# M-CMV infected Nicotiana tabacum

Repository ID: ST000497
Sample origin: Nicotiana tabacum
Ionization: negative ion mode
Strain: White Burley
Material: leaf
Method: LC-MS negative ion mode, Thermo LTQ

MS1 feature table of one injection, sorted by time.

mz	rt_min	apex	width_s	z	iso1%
744.7	5.11	1.1e3	5	-	-
364.6	5.11	9.9e3	3	-	-
375.3	5.11	3.9e3	4	-	-
544.6	5.11	2.8e3	6	-	-
894.5	5.11	2.5e3	4	-	-
427.4	5.11	2.2e3	14	-	-
741.2	5.11	2.2e3	3	-	-
395.6	5.11	2.1e3	1	-	-
920.5	5.11	1.9e3	3	1	83
710.4	5.11	1.4e3	7	-	-
634.4	5.11	1.4e3	3	-	-
726.7	5.11	1.4e3	7	-	-
534.5	5.11	1.3e3	6	-	-
615.3	5.11	1.1e3	8	-	-
581.3	5.11	1.1e3	5	-	-
373.2	5.12	3.5e3	15	-	-
480.7	5.12	3.4e3	3	-	-
320.7	5.12	2.7e3	2	-	-
913.4	5.12	2.6e3	2	-	-
429.3	5.12	2.6e3	11	-	-
887.3	5.12	2.4e3	3	-	-
543.4	5.12	2.4e3	8	-	-
758.6	5.12	2.3e3	3	-	-
757.5	5.12	2.2e3	3	-	-
561.5	5.12	1.8e3	6	-	-
693.3	5.12	1.7e3	3	-	-
422.5	5.12	1.1e3	5	-	-
323.4	5.13	8.2e3	4	-	-
322.3	5.13	6.8e3	2	-	-
414.3	5.13	5.0e3	2	-	-
376.4	5.13	3.7e3	2	-	-
237.2	5.13	3.5e3	2	-	-
334.5	5.13	2.9e3	12	-	-
675.3	5.13	2.4e3	5	-	-
572.6	5.13	2.0e3	4	-	-
637.5	5.13	1.7e3	7	-	-
792.5	5.13	1.6e3	7	-	-
774.5	5.13	1.6e3	5	-	-
657.4	5.13	1.4e3	4	-	-
848.3	5.13	1.3e3	3	-	-
